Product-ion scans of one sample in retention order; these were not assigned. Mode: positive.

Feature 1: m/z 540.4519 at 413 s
x=89.061 rel=100
x=327.203 rel=56
x=133.087 rel=47
x=540.452 rel=12
x=177.113 rel=11
x=107.071 rel=4
x=87.045 rel=4
x=103.040 rel=4
x=90.978 rel=4
x=341.183 rel=3
x=523.423 rel=2
x=239.150 rel=2
x=283.176 rel=2
x=57.071 rel=2

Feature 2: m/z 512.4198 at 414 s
x=89.061 rel=100
x=327.203 rel=60
x=133.087 rel=51
x=177.113 rel=13
x=512.418 rel=13
x=87.045 rel=4
x=495.389 rel=4
x=107.071 rel=3
x=283.176 rel=3
x=71.087 rel=2
x=221.140 rel=2
x=73.066 rel=1
x=57.071 rel=1
x=130.088 rel=1

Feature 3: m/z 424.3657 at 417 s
x=89.061 rel=100
x=239.150 rel=79
x=133.087 rel=45
x=407.340 rel=9
x=195.123 rel=7
x=69.071 rel=6
x=177.113 rel=6
x=57.071 rel=5
x=151.098 rel=4
x=107.071 rel=4
x=83.087 rel=2
x=85.102 rel=2
x=87.045 rel=2
x=130.087 rel=2

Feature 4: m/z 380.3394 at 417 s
x=89.061 rel=100
x=195.124 rel=89
x=133.087 rel=35
x=107.071 rel=11
x=151.098 rel=11
x=363.312 rel=6
x=57.071 rel=4
x=152.040 rel=4

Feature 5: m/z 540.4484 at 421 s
x=89.061 rel=100
x=327.203 rel=65
x=133.087 rel=46
x=540.450 rel=14
x=177.113 rel=7
x=87.045 rel=6
x=103.040 rel=5
x=107.071 rel=4
x=85.102 rel=3
x=90.978 rel=3
x=57.071 rel=3
x=221.139 rel=3
x=523.414 rel=3
x=448.707 rel=2

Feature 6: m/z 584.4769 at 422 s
x=89.061 rel=100
x=133.087 rel=47
x=371.230 rel=40
x=584.478 rel=18
x=177.113 rel=15
x=87.045 rel=4
x=107.071 rel=4
x=57.071 rel=3
x=283.176 rel=2
x=103.040 rel=2
x=385.210 rel=2
x=567.451 rel=2
x=117.092 rel=1
x=479.094 rel=1

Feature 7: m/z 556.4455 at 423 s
x=89.061 rel=100
x=133.087 rel=47
x=371.230 rel=45
x=556.446 rel=17
x=177.113 rel=12
x=107.071 rel=5
x=87.045 rel=3
x=327.203 rel=3
x=539.419 rel=2
x=221.140 rel=2
x=71.087 rel=2
x=73.066 rel=2
x=283.177 rel=1
x=193.162 rel=1

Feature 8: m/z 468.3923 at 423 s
x=89.061 rel=100
x=283.177 rel=66
x=133.087 rel=45
x=177.113 rel=9
x=451.367 rel=8
x=468.393 rel=7
x=107.072 rel=5
x=239.150 rel=4
x=195.124 rel=3
x=57.071 rel=3
x=151.097 rel=2
x=71.087 rel=2
x=85.102 rel=1

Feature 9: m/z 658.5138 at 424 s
x=89.061 rel=100
x=133.087 rel=46
x=459.282 rel=30
x=658.515 rel=24
x=177.113 rel=9
x=87.045 rel=7
x=107.071 rel=4
x=221.139 rel=4
x=532.797 rel=3
x=505.202 rel=3
x=420.001 rel=3

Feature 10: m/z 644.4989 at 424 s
x=89.061 rel=100
x=459.282 rel=48
x=133.087 rel=46
x=644.498 rel=26
x=177.113 rel=13
x=87.045 rel=7
x=196.894 rel=6
x=51.047 rel=5

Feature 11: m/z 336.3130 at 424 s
x=151.097 rel=100
x=89.061 rel=92
x=133.087 rel=12
x=269.128 rel=8
x=177.059 rel=7
x=107.071 rel=7
x=186.836 rel=7

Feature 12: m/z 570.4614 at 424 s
x=89.061 rel=100
x=371.230 rel=47
x=133.087 rel=46
x=570.461 rel=17
x=177.113 rel=12
x=87.045 rel=4
x=553.432 rel=2
x=107.071 rel=2
x=57.071 rel=2
x=73.066 rel=2
x=283.176 rel=2
x=91.963 rel=1
x=327.205 rel=1
x=73.070 rel=1

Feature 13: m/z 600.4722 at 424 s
x=89.061 rel=100
x=133.087 rel=50
x=415.256 rel=32
x=600.473 rel=21
x=177.113 rel=10
x=489.195 rel=4
x=87.045 rel=4
x=370.984 rel=3
x=73.066 rel=3
x=84.971 rel=3
x=100.078 rel=3
x=91.129 rel=3
x=66.063 rel=3
x=60.057 rel=3

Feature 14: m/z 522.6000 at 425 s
x=522.601 rel=100
x=89.061 rel=12
x=57.071 rel=12
x=85.103 rel=8
x=298.347 rel=7
x=275.023 rel=5
x=382.122 rel=5
x=255.160 rel=4
x=335.292 rel=4

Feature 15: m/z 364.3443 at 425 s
x=151.097 rel=100
x=89.061 rel=79
x=133.087 rel=10
x=107.071 rel=6
x=57.071 rel=6
x=197.191 rel=5
x=71.087 rel=4
x=85.102 rel=3
x=347.281 rel=2
x=73.030 rel=2
x=339.116 rel=2
x=60.961 rel=2
x=90.978 rel=2
x=67.055 rel=2

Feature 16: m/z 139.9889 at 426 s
x=116.973 rel=100
x=98.072 rel=96
x=122.072 rel=38
x=57.936 rel=22
x=99.056 rel=20
x=74.098 rel=10
x=97.077 rel=8
x=123.093 rel=8
x=99.093 rel=7
x=56.051 rel=7
x=71.062 rel=7
x=58.030 rel=6
x=58.066 rel=5
x=57.046 rel=5

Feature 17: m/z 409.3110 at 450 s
x=409.310 rel=100
x=57.071 rel=87
x=89.060 rel=20
x=195.123 rel=18
x=353.247 rel=13
x=196.127 rel=11
x=241.123 rel=10
x=247.206 rel=9
x=297.186 rel=8
x=133.086 rel=8
x=281.190 rel=7
x=296.214 rel=5
x=134.090 rel=5
x=381.315 rel=4

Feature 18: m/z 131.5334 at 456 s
x=97.010 rel=100
x=88.005 rel=78
x=115.964 rel=24
x=106.015 rel=10
x=62.930 rel=10
x=91.029 rel=10
x=121.966 rel=9
x=116.972 rel=9
x=107.951 rel=3
x=85.077 rel=3
x=86.097 rel=2
x=111.020 rel=2
x=78.999 rel=2
x=100.014 rel=2

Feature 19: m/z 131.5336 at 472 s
x=97.010 rel=100
x=88.005 rel=76
x=115.964 rel=24
x=91.030 rel=22
x=106.015 rel=12
x=62.930 rel=9
x=116.972 rel=8
x=121.966 rel=8
x=78.999 rel=3
x=111.020 rel=2
x=57.936 rel=2
x=86.097 rel=2
x=85.077 rel=2
x=100.014 rel=1

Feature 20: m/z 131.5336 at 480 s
x=97.010 rel=100
x=88.005 rel=65
x=91.030 rel=31
x=115.964 rel=23
x=62.930 rel=11
x=106.015 rel=10
x=121.966 rel=10
x=116.972 rel=9
x=79.000 rel=3
x=111.021 rel=3
x=85.077 rel=3
x=86.097 rel=3
x=57.936 rel=2
x=107.951 rel=2

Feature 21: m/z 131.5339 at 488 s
x=97.010 rel=100
x=88.005 rel=78
x=91.030 rel=46
x=115.965 rel=24
x=62.930 rel=16
x=106.015 rel=14
x=121.967 rel=12
x=116.973 rel=8
x=85.077 rel=4
x=86.097 rel=4
x=89.941 rel=3
x=107.951 rel=3
x=105.045 rel=3
x=79.000 rel=3

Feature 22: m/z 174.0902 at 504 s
x=84.960 rel=100
x=132.081 rel=96
x=132.903 rel=60
x=158.972 rel=56
x=143.081 rel=49
x=129.066 rel=48
x=86.097 rel=43
x=112.966 rel=38
x=143.996 rel=36
x=51.956 rel=31

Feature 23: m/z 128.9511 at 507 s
x=86.007 rel=100
x=111.969 rel=26
x=112.100 rel=22
x=95.012 rel=21
x=85.008 rel=17
x=94.013 rel=5
x=123.966 rel=4
x=77.002 rel=3
x=69.935 rel=3
x=83.050 rel=2
x=88.953 rel=2
x=87.945 rel=2
x=122.020 rel=2
x=105.955 rel=2

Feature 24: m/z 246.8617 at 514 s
x=219.090 rel=100
x=226.894 rel=43
x=208.884 rel=12
x=180.889 rel=12
x=190.064 rel=12
x=172.017 rel=5

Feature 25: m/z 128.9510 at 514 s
x=86.007 rel=100
x=123.966 rel=27
x=95.012 rel=26
x=111.969 rel=24
x=69.935 rel=11
x=105.956 rel=8
x=112.100 rel=7
x=87.945 rel=5
x=87.056 rel=5
x=70.943 rel=5
x=77.002 rel=5
x=83.050 rel=4
x=84.045 rel=4
x=88.953 rel=3

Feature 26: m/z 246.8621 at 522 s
x=219.090 rel=100
x=226.893 rel=75
x=208.883 rel=23
x=180.888 rel=12
x=190.064 rel=10
x=84.960 rel=8
x=208.926 rel=7
x=198.899 rel=6
x=55.935 rel=5
x=190.915 rel=5
x=215.902 rel=5
x=236.878 rel=4
x=145.006 rel=4
x=199.064 rel=4

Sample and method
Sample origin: Solanum tuberosum
Acquired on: Orbitrap
Material: tuber skin (periderm)
Extract: methanol with 1% acetic acid
